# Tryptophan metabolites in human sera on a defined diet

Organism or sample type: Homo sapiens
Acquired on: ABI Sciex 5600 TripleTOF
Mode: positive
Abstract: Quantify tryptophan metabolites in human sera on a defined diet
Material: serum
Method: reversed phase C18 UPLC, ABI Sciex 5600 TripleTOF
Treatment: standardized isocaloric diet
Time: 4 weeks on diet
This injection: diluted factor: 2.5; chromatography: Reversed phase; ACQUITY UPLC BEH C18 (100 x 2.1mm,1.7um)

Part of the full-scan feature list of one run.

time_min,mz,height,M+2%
18.48,322.303,7.5e2,-
18.48,193.179,7.0e2,-
18.48,393.248,6.2e2,-
18.48,207.197,5.9e2,-
18.48,111.126,5.9e2,-
18.48,179.161,5.7e2,-
18.48,139.161,5.4e2,-
18.48,125.144,5.4e2,-
18.48,171.156,5.4e2,-
18.48,199.190,4.8e2,-
18.48,165.144,4.2e2,-
18.48,169.139,3.9e2,-
18.48,319.231,3.8e2,-
18.48,157.138,3.7e2,-
18.48,97.109,3.4e2,-
18.48,221.251,3.2e2,-
18.48,449.412,3.1e2,-
18.48,175.166,3.0e2,-
18.48,189.184,2.7e2,-
18.48,167.160,2.7e2,-
18.48,205.108,2.6e2,-
18.48,181.177,2.5e2,-
18.48,163.165,2.2e2,-
18.48,161.149,2.2e2,-
18.48,179.197,2.2e2,-
18.48,239.226,2.1e2,-
18.48,151.127,2.1e2,-
18.48,149.147,2.0e2,-
18.48,153.142,1.9e2,-
18.48,477.448,1.9e2,-
18.48,221.214,1.8e2,-
18.48,448.396,1.8e2,-
18.48,135.130,1.8e2,-
18.48,387.231,1.6e2,-
18.48,147.131,1.5e2,-
18.48,155.122,1.4e2,-
18.48,265.135,1.2e2,-
18.48,217.218,1.2e2,-
18.48,121.112,1.1e2,-
18.48,267.151,1.1e2,-
18.48,324.364,9.8e1,-
18.48,177.182,7.9e1,-
18.52,67.033,6.7e2,-
18.52,52.021,3.6e2,-
18.52,164.162,8.0e1,-
18.52,51.013,6.5e1,-
18.59,283.314,5.9e2,-
18.59,402.316,1.6e2,-
18.59,203.202,1.1e2,-
18.59,347.327,1.1e2,-
18.59,314.291,1.1e2,-
18.59,92.044,8.4e1,-
18.59,341.343,8.1e1,-
18.63,264.299,9.0e2,-
18.63,367.380,7.4e2,-
18.63,383.340,3.0e2,-
18.63,433.420,3.0e2,-
18.63,493.450,2.6e2,-
18.63,421.379,2.2e2,-
18.63,375.272,2.0e2,-
18.63,351.224,1.7e2,-
18.63,420.371,1.5e2,-
18.63,371.210,1.4e2,-
18.63,457.352,1.4e2,-
18.63,371.146,1.4e2,-
18.63,385.225,1.3e2,-
18.63,297.275,1.2e2,-
18.63,422.389,1.2e2,-
18.63,415.407,1.1e2,-
18.63,265.282,1.1e2,-
18.63,179.126,1.1e2,-
18.63,327.117,8.1e1,-
18.67,489.417,4.0e2,-
18.67,457.409,3.5e2,-
18.67,366.417,2.6e2,-
18.67,495.467,2.5e2,-
18.67,403.370,1.5e2,-
18.67,452.439,1.3e2,-
18.67,229.168,1.0e2,-
18.67,336.321,9.7e1,-
18.67,242.309,9.4e1,-
18.67,296.330,9.4e1,-
18.67,357.845,8.2e1,-
18.71,449.418,3.8e2,-
18.71,475.437,3.2e2,-
18.71,491.431,2.4e2,-
18.71,451.432,2.4e2,-
18.71,431.404,2.1e2,-
18.71,367.344,1.6e2,-
18.71,496.470,1.6e2,-
18.71,417.423,1.4e2,-
18.71,291.302,1.4e2,-
18.71,325.313,1.2e2,-
18.71,372.407,9.3e1,-
18.71,433.385,8.0e1,-
18.71,402.357,6.8e1,-
18.75,395.435,2.3e2,-
18.75,329.309,1.4e2,-
18.75,395.377,1.4e2,-
18.75,255.227,1.3e2,-
18.75,455.376,9.9e1,-
18.75,194.138,9.5e1,-
18.75,363.120,9.4e1,-
18.75,379.796,9.1e1,-
18.75,178.178,9.0e1,-
18.75,257.202,8.5e1,-
18.75,330.315,8.4e1,-
18.75,183.122,7.2e1,-
18.75,307.189,7.0e1,-
18.78,461.384,2.1e2,-
18.78,450.421,1.9e2,-
18.78,398.308,1.7e2,-
18.78,258.129,8.8e1,-
18.78,150.041,8.1e1,-
18.82,373.315,1.9e2,-
18.82,441.413,1.8e2,-
18.82,393.256,1.6e2,-
18.82,359.335,1.6e2,-
18.82,297.279,1.2e2,-
18.82,171.118,1.2e2,-
18.82,351.291,1.1e2,-
18.82,360.349,1.1e2,-
18.82,262.180,8.9e1,-
18.82,435.437,8.9e1,-
18.82,297.204,6.3e1,-
18.86,251.229,1.9e2,-
18.86,249.211,8.5e1,-
18.90,126.972,2.0e2,-
18.90,385.356,1.8e2,-
18.90,339.202,1.2e2,-
18.90,199.190,9.9e1,-
18.90,445.315,8.9e1,-
18.90,115.104,8.7e1,-
18.90,185.135,8.2e1,-
18.90,293.171,7.4e1,-
18.90,377.421,6.3e1,-
18.90,196.125,5.9e1,-
18.90,123.092,5.6e1,-
18.94,299.329,3.1e2,-
18.94,436.396,2.7e2,-
18.94,479.394,2.4e2,-
18.94,309.243,1.9e2,-
18.94,327.242,1.4e2,-
18.94,405.384,1.1e2,-
18.94,265.279,1.1e2,-
18.94,375.335,1.1e2,-
18.94,384.792,1.1e2,-
18.94,402.820,8.9e1,-
18.94,310.275,8.5e1,-
18.94,331.249,8.2e1,-
18.94,269.277,7.7e1,-
18.98,239.115,1.7e2,-
18.98,429.297,1.7e2,-
18.98,220.205,1.2e2,-
18.98,318.269,1.1e2,-
18.98,295.185,1.1e2,-
18.98,424.831,1.0e2,-
18.98,94.072,9.3e1,-
18.98,295.258,8.5e1,-
18.98,419.401,8.3e1,-
18.98,408.798,8.1e1,-
18.98,138.991,7.2e1,-
18.98,253.169,6.2e1,-
19.01,217.128,4.5e2,-
19.01,397.378,2.7e2,-
19.01,301.177,1.5e2,-
19.01,321.287,1.5e2,-
19.01,393.260,1.1e2,-
19.01,323.186,1.0e2,-
19.01,317.144,9.9e1,-
19.01,279.299,8.7e1,-
19.01,257.274,6.5e1,-
19.01,158.169,5.9e1,-
19.01,269.167,5.3e1,-
19.05,379.290,7.7e2,-
19.05,429.425,4.6e2,-
19.05,350.337,2.9e2,-
19.05,411.819,2.5e2,-
19.05,313.181,2.3e2,-
19.05,422.814,2.0e2,-
19.05,463.395,1.7e2,-
19.05,314.282,1.5e2,-
19.05,302.177,1.3e2,-
19.05,280.267,8.2e1,-
19.09,478.389,8.7e2,-
19.09,250.205,7.3e2,-
19.09,262.283,6.8e2,-
19.09,221.199,5.3e2,-
19.09,398.811,5.1e2,-
19.09,362.312,4.8e2,-
19.09,397.802,4.8e2,-
19.09,209.176,4.6e2,-
19.09,266.203,4.2e2,-
19.09,380.291,4.1e2,-
19.09,305.193,3.8e2,-
19.09,362.345,3.8e2,-
19.09,244.218,3.7e2,-
19.09,173.150,3.4e2,-
19.09,211.192,3.3e2,-
19.09,406.344,3.2e2,-
